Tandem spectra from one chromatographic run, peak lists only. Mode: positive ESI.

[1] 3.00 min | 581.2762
strong (>30%): 267.1568 317.0670 261.0408 579.2081
medium (5-30%): 268.1590 321.1158 299.0563 243.0210 262.0410 301.0541 337.0970 321.1718 267.0875 316.0793 242.9942 321.0396 318.0774 301.2160 322.1768 205.0843 284.0575 167.0754

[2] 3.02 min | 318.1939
strong (>30%): 89.0612 177.1121 133.0892 221.1412
medium (5-30%): 178.1183 131.0709 150.0418 253.1067 133.0629 102.0594 299.0505 199.1253 240.0808 106.0073 183.1112 165.0550 262.1019 151.0953 187.0632 311.1900 177.0862 279.2187

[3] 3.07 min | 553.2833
strong (>30%): 553.2887
medium (5-30%): 551.2761 435.1518 507.2463 195.0409
weak (<5%): 221.0757 379.1030 259.0542 173.0458 193.0870 342.1666 116.0789 206.1101 237.0853 322.1758 337.1097 291.1681 307.1496 341.1648 93.0682 327.1120 265.0479

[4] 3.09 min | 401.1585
strong (>30%): 211.0928 212.1003
medium (5-30%): 167.0693 217.0813 383.1543 331.1121 330.1170 339.1689 262.0965 339.0902 218.0947 341.1253 195.0717 171.0944 247.0937 249.1454 361.1040 225.0791 367.2228 371.1507 347.1723 219.0491

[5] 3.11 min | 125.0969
strong (>30%): 125.0937
medium (5-30%): 98.1081 119.0597
weak (<5%): 97.3967

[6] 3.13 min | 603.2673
strong (>30%): 415.1644
medium (5-30%): 255.0847 263.0734 181.0522 245.0570 416.1654 209.0553 365.1224 337.1274 101.0618 365.1458 415.0462 357.1133 416.1193 309.0709 417.1508 205.0919 245.0282 373.1336 171.0587 210.0430 190.0564

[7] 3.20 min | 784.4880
strong (>30%): 784.4884 133.0845
medium (5-30%): 767.4476 177.1109 767.4857 275.0944 183.1170 93.0711 767.3935 445.2075 538.2340 659.4045 172.1306 207.1177 461.1777 221.0544 246.1546 341.0208 538.5573 177.0919 181.0536 333.1237

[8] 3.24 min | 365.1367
strong (>30%): 365.1387
medium (5-30%): 310.2033 227.1131 97.0652 291.1663 255.0441 167.0728 297.1454 203.1029 314.0975 345.2032
weak (<5%): 111.1242 349.2106 85.0320 188.8522 267.1255 201.0435 99.0850 263.0836 309.1459 206.0424 170.0178

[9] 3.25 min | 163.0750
strong (>30%): 163.0780
medium (5-30%): 105.0288 105.0431

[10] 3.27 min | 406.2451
strong (>30%): 133.0857 177.1099 89.0646 406.2447 253.0683
medium (5-30%): 177.0856 213.0456 309.1719 389.2032 165.0768 219.0205 145.0586 134.0627 141.0729 281.0802 404.1276 258.0952 387.1366 221.1266 257.0410 247.0531 299.0812

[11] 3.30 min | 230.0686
strong (>30%): 105.0332 215.0209 150.0604 149.0604 212.1017 160.9924 196.9987 230.0679
medium (5-30%): 181.0380 77.0439 149.0321 197.0206 225.0629 214.9794 197.9748 169.8878 161.9576 203.1512 145.0038 216.0165 135.0518 205.0056

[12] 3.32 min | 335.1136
strong (>30%): 313.0515 244.1708 178.9933 106.0241 139.0653 172.1344 158.0892 224.1010 159.0804 226.1308 319.1408 150.0687 173.1317 145.0855 151.0327 285.0590 283.1585 215.0785 241.0442 290.1113
medium (5-30%): 231.0313

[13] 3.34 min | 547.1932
strong (>30%): 337.1026
medium (5-30%): 338.1073 233.0787 337.0367 336.1716 233.0535
weak (<5%): 337.0052 339.1060 267.1942 311.0526 189.0824 340.1645 211.0434 177.0957

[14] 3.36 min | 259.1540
strong (>30%): 259.1509 243.1621 203.1285 187.1333
medium (5-30%): 243.1418 139.1197 207.1359 241.1392 123.1214 224.1384 141.1639 95.0815 127.0816 187.0956 199.1010 103.9431 123.0442 156.1144 143.1016 204.1131 173.1047 201.0985

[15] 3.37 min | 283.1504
strong (>30%): 247.2229 149.1296 265.2581 181.1233 123.1155 253.0936 265.1474 99.0483 161.1416 237.1580 264.2172 137.0996 163.0165 266.1517 135.1094 251.0728 189.1298 154.8266 281.1613 199.1678 255.0123 281.1255

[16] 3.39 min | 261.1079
strong (>30%): 261.1097
medium (5-30%): 97.0567 107.0655 189.1190 243.1631 225.1531 225.1088 220.9771

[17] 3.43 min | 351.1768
strong (>30%): 351.1734 293.1149
medium (5-30%): 272.1346 149.0234 173.1323 249.0988 333.2082 335.1371 151.0987 165.0925 191.0409 171.0750 221.1337 251.0825 159.0863 347.1298 349.1657 193.1006 235.0896 317.1793 315.1556 326.0994

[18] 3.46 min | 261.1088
strong (>30%): 243.1492 227.1306 225.1494 165.1246 243.1896 99.0371 150.0687 93.0672 176.0552 175.1383

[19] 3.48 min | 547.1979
strong (>30%): 337.1009
medium (5-30%): 233.0784 338.0948 234.0816 167.0684 339.1076 319.1354 233.0367
weak (<5%): 107.0852 246.9149 267.1834 249.0788 379.0953 545.2054 393.2098 321.1558 162.0023 267.0663 241.1441 239.1480 354.2027 212.0708

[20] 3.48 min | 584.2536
strong (>30%): 268.0879 184.0742 584.2488 107.0444 337.1097
medium (5-30%): 95.0859 325.1544 375.1171 105.0730 457.2805 195.0890 183.0547 106.0253 433.0737 109.0139 124.0784 185.0188 282.1409 181.0478 157.0947 273.0109 279.1678

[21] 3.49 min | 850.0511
strong (>30%): 808.0026
medium (5-30%): 175.1174 809.0111 319.9259 581.6442 807.8889 809.0463 201.1285 105.0300 563.9693 339.9403 206.1069 315.1942 469.2562 231.0685 291.1599 319.9525 207.1025 431.9298 161.1058 261.1732 566.8993

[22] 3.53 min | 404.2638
strong (>30%): 203.1282 233.0744 367.2108 163.0760 402.2196
medium (5-30%): 168.0737 210.1501 343.2135 149.0677 397.8305 388.2567 265.1667 209.0505 211.1444 193.0945 209.0753 203.0715 277.0642 285.0546 337.0937 202.0493 259.1514

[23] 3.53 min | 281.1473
strong (>30%): 281.1432 107.0496 133.0660 259.0831 246.1262 137.1268 265.1480 163.0705
medium (5-30%): 163.1203 181.0784 247.2280 121.0623 265.1280 153.1272 181.1239 247.1441 127.0745 172.9570 187.1123 265.2211 147.0816 167.1482

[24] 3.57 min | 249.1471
strong (>30%): 95.0711 215.0187 179.0001 233.1345 231.1112 231.1527 203.1114 217.1216 247.0956 198.9169 173.0928
medium (5-30%): 220.2016 226.9250

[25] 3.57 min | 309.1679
strong (>30%): 309.1650
medium (5-30%): 267.1098 265.1612 182.0260 91.0536 181.1132 129.0928 211.1721 209.0409 127.1065 171.0433 107.0506 111.0418 305.1056 255.1397 205.1209 293.1782 307.0891 266.1477 243.0671 267.0804 289.0835

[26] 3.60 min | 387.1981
strong (>30%): 258.0706 291.1559 124.0731 264.1324 369.1369 214.9865 313.1321 185.1129 195.1224 275.0891 95.0886 127.0790 227.1504 385.2148 335.1598 167.1048 385.1177 301.1862 353.2124 209.0606 213.9917 219.0518

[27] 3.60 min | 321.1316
strong (>30%): 321.1289
medium (5-30%): 131.0510 292.0879 149.0553 164.0573 167.1486 285.1743 286.0051 105.0367 305.1396 303.1826 319.1436 319.2107 276.1174
weak (<5%): 167.0663 213.0922 275.1204

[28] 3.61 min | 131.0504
strong (>30%): 131.0499
medium (5-30%): 103.0564 103.0058

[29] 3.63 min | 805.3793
strong (>30%): 211.1054 98.9831 373.1548 283.1723 281.1603
medium (5-30%): 211.0633 509.2540 212.1102 115.0395 511.2839 283.1507 307.1235 307.1612 343.1256 97.0262 181.0523 157.1049 249.0759 107.0505 395.2528 672.2616 219.1332

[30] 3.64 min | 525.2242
strong (>30%): 149.0597
medium (5-30%): 150.0598 315.1182 523.2074 150.0271 183.0516 317.2188 337.0833 159.1116 467.1396 97.0698 237.0689 281.1590 488.2910 325.1165 354.0606 181.1031 235.0373
weak (<5%): 181.0526 319.1385 393.2032 163.0216

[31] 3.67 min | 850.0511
strong (>30%): 807.9932
medium (5-30%): 807.9308 675.9926 809.0046 395.2119 359.2176 228.9136 333.1997 185.1097 808.9489 271.1502 181.9604 445.2502 808.9185 247.1245 323.0911 677.0151 254.1285 451.9460 349.2218 288.1912 265.1278

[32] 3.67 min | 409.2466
strong (>30%): 215.1190 407.1843 185.1360
medium (5-30%): 251.1247 190.0911 227.1316 393.2220 209.0662 89.0623 391.2186 257.0383 259.1489 271.0447 314.0704 207.0969 109.1010 207.0272 392.1891 97.1021 216.0459 211.1495 389.2303

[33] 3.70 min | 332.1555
strong (>30%): 149.0611
medium (5-30%): 297.1562 107.0450 133.0672 150.0695 221.0413 313.1943 114.1428 278.1328 277.1253 96.0756 106.0417 143.0575 298.1623 314.1494 222.0614 239.0730 312.0627 330.2320 107.0174 203.0463 213.1110

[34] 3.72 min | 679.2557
strong (>30%): 365.1306 337.1017 366.1410
medium (5-30%): 338.1057 367.1332 363.1856 337.2033 181.0446 175.1143 289.1830 267.1578 177.0595 219.1374 220.0406 251.1796 290.0717 325.1729 641.3849 337.0370 405.1688 339.0826 363.1473

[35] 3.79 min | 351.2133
strong (>30%): 351.2123
medium (5-30%): 349.1984 349.1508 151.1146 230.0548 155.0308 251.1179 209.0769 216.9284 225.1977
weak (<5%): 315.2025 331.2957 197.1326 227.2040 249.1567 333.0266 153.0948 333.2467 183.2018 332.1856 211.1250 335.1232

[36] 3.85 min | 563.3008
strong (>30%): 563.3088
medium (5-30%): 337.1167 349.1971 351.1523 339.1463 561.3354 218.0892 201.1283 337.0422 249.0993 145.0875 304.1178 335.1125 129.0651 456.0964 149.1259 351.1235 175.0051 410.0739 233.1281 267.1679 147.0981

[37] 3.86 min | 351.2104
strong (>30%): 351.2092
medium (5-30%): 223.0708 333.1759 291.1335 291.1041 227.1854
weak (<5%): 101.0645 349.1966 349.1655 153.0822 277.1231 333.2833 210.0739 149.0926 219.0203 333.1536 182.0818 326.0905 299.1699 210.1051 332.1759 292.9677

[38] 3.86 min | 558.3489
strong (>30%): 215.1302 558.3514 177.1076 298.1948
medium (5-30%): 146.1015 351.1368 303.1875 523.2943 165.0591 111.0589 259.1508 274.1591 541.3068 168.1128 416.1766 181.0491 215.0661 264.3218 179.0404 219.0970 311.0935 347.2296

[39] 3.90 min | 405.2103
strong (>30%): 227.1296 387.2011 245.1318 388.2022 163.0730
medium (5-30%): 189.1059 217.1061 387.1495 199.0946 171.1001 228.1386 361.1776 251.0747 182.1295 213.1169 143.0214 231.1186 270.1532 228.1114 285.1376 243.0948 385.2167

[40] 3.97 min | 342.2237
strong (>30%): 342.2245
medium (5-30%): 163.0764
weak (<5%): 105.0308 163.0462 284.0181 195.1479 176.0296 313.0079 340.2083 153.0912 167.0354 223.1007 151.0382 224.0815 296.0907 187.0660 156.9829 225.0503 340.1149 198.1295 163.0095 238.9980

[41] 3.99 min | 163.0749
strong (>30%): 163.0754 105.0262

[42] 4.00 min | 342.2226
strong (>30%): 163.0733
medium (5-30%): 342.2271 105.0354 164.0757 210.1148 201.1089 173.0956 114.0949 209.1165 105.0200 165.0590 188.1252 307.1595 91.9722 195.0938 135.0701 326.1521
weak (<5%): 143.1016 224.1452 235.1413 257.0892 125.0525

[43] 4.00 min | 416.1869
strong (>30%): 149.0612 399.1785
medium (5-30%): 199.1285 233.0938 265.1268 294.1152 121.0894 233.0750 189.0882 243.1109 239.1171 189.0446 263.1255 169.0847 223.1147 383.2051 247.1041 243.1565 293.0898 313.1836 207.0871 400.2323

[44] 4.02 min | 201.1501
strong (>30%): 129.0488 165.1191 104.8955 152.1461 153.1380 191.0438

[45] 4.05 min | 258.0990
strong (>30%): 163.0742 164.0789 215.0267 105.0352 197.0039 240.1211 258.0989
medium (5-30%): 160.9904 89.0650 164.0590 197.9843 191.0494 175.1004 207.0373 219.0105 117.0045 160.9667 217.0323 191.0710 205.1777 179.0079 130.0853

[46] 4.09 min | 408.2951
strong (>30%): 170.1536 408.2957
medium (5-30%): 171.1537

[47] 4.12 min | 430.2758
strong (>30%): 227.1266 430.2752 413.2122
medium (5-30%): 261.1139 189.1089 169.0807 243.1252 245.1372 415.2172 168.1142 413.1065 227.0934 227.0656 258.1352 428.1704 131.0883 163.0664 124.0854 411.2356 101.0526 143.1090 399.0969

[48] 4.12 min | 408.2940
strong (>30%): 170.1516
medium (5-30%): 171.1535 391.2085 371.2131 236.0831 107.0716 134.0210 121.0885 179.1454 389.2442 97.1041 143.0657 260.1779 389.2038 125.0674 239.1552 244.9842 121.0611 209.1135 171.1223 246.0486 311.1723

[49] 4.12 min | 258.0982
strong (>30%): 215.0011 215.0202 164.0806 197.0153 240.1311 163.0752 239.1274 160.9926 258.1012 105.0344 117.0887
medium (5-30%): 165.0812 173.0420 191.0601 198.0195 178.9925 118.0938 189.0400 241.1458 216.0177 162.0044 199.0771

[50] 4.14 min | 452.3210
strong (>30%): 170.1528 452.3200
medium (5-30%): 171.1592 171.1389
weak (<5%): 326.2148

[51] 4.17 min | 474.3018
strong (>30%): 261.1077 262.1147 474.2984 257.1470 387.2095 301.1619 267.1564 459.2668
medium (5-30%): 234.0837 231.1250 179.0569 318.1714 135.0761 99.0486 163.0798 141.0934 472.2231 261.9774 127.0831 361.2351 129.0780 261.2019

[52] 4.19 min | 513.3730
strong (>30%): 170.1525 496.3513 170.1330 131.0752 133.0869 511.2472 141.0963 223.0068
medium (5-30%): 196.9536 463.2364 335.1335 339.2118 157.0843 368.0847 431.1461 105.0753 261.1118 356.1744 275.1530 305.2289 477.2087 163.0816

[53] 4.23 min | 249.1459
strong (>30%): 249.1436
medium (5-30%): 137.1028 126.0596 81.0540 171.0710 173.0806 233.1133 141.9919
weak (<5%): 215.0207

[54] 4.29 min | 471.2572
strong (>30%): 259.0896 261.1089 262.1163 471.2514 233.0659
medium (5-30%): 301.0874 234.0735 260.1058 129.0644 469.2850 319.1096 189.0980 469.1916 97.1009 167.0934 193.0300 143.1105 155.0829 454.2184 391.1706 313.0965 141.0913

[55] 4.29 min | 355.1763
strong (>30%): 235.1276
medium (5-30%): 353.2365 175.1106 303.1137 165.1248 151.1093 319.1074 353.1725 233.0724 236.1345 91.0502 295.1465 227.1367 169.1217 211.1479 338.2337 320.2623 179.0885 337.2329 143.0750 175.0882 239.1185

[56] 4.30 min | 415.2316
strong (>30%): 415.2351
medium (5-30%): 189.1086 227.1260 125.0960 413.2587 97.1058 171.1020 259.0948 115.0391 388.0098 181.0576 178.1190 213.0926 214.0653 107.0920 191.1291 397.2272
weak (<5%): 246.1331 263.0938 149.0620 176.1054 219.1074

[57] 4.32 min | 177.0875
strong (>30%): 177.0891
medium (5-30%): 129.0747

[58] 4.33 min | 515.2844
strong (>30%): 515.2886
medium (5-30%): 143.1091 181.0506 262.0874 349.0916 365.1408 479.3080 125.0800 170.1524 163.0782 261.1750 204.1744 267.0393 277.1749 179.1091 347.0785 242.1487 417.2117 275.0898 295.1402 513.1956 413.2397

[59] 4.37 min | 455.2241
strong (>30%): 453.2314 265.1052 155.0864 287.0539 271.1407 151.1180 383.1675 83.0849 233.1552 225.1510 167.0943 284.1736 453.1909 288.1144 247.1178 240.0168 195.1244 245.1355 164.1155 237.1810 291.1245 276.2076

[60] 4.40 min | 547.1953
strong (>30%): 337.1061
medium (5-30%): 338.1071 307.1403 339.1172 233.0765 545.2432 233.0442 133.1049 185.1085 233.1411 349.1598 545.3248 339.0818 334.1715 333.1320 335.1833 233.2211 170.0584 227.1193 262.1195 337.0059
weak (<5%): 181.0895

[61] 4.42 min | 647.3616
strong (>30%): 337.1034 647.3597
medium (5-30%): 335.1749 387.2427 213.1388 233.0381 283.1833 149.0569 331.1525 99.0460 173.1189 212.0950 333.1371 645.3654 393.2065 335.0247 336.1194 491.2686 144.1201 239.1509 365.1274 315.1009

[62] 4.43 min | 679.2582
strong (>30%): 365.1363 337.1059 366.1408
medium (5-30%): 335.1844 338.1096 423.2540 338.0830 323.1774
weak (<5%): 367.1408 481.2597 121.0955 197.0978 677.3962 145.1005 233.1611 149.1311 223.0914 337.0396 185.0940 187.1066 361.1953 427.1730

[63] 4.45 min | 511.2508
strong (>30%): 511.2526
medium (5-30%): 261.1029 187.0373 508.2698 216.8945 495.1368 125.0915 127.0550 200.1386 270.1113 303.0957 509.2898 173.0995 187.1101 275.1223 299.0994 275.0704 105.0651 349.2127 399.2456 444.2689 153.0953

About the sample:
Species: Homo sapiens
MS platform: maXis
Preparation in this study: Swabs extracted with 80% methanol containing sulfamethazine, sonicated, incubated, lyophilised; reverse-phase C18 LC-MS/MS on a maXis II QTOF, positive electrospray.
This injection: treatment: decomposition of donor body outdoors; material: skin swab; method: reverse phase C18, positive ESI, maXis II; extract: 80% methanol; clinical group: deceased
Dataset: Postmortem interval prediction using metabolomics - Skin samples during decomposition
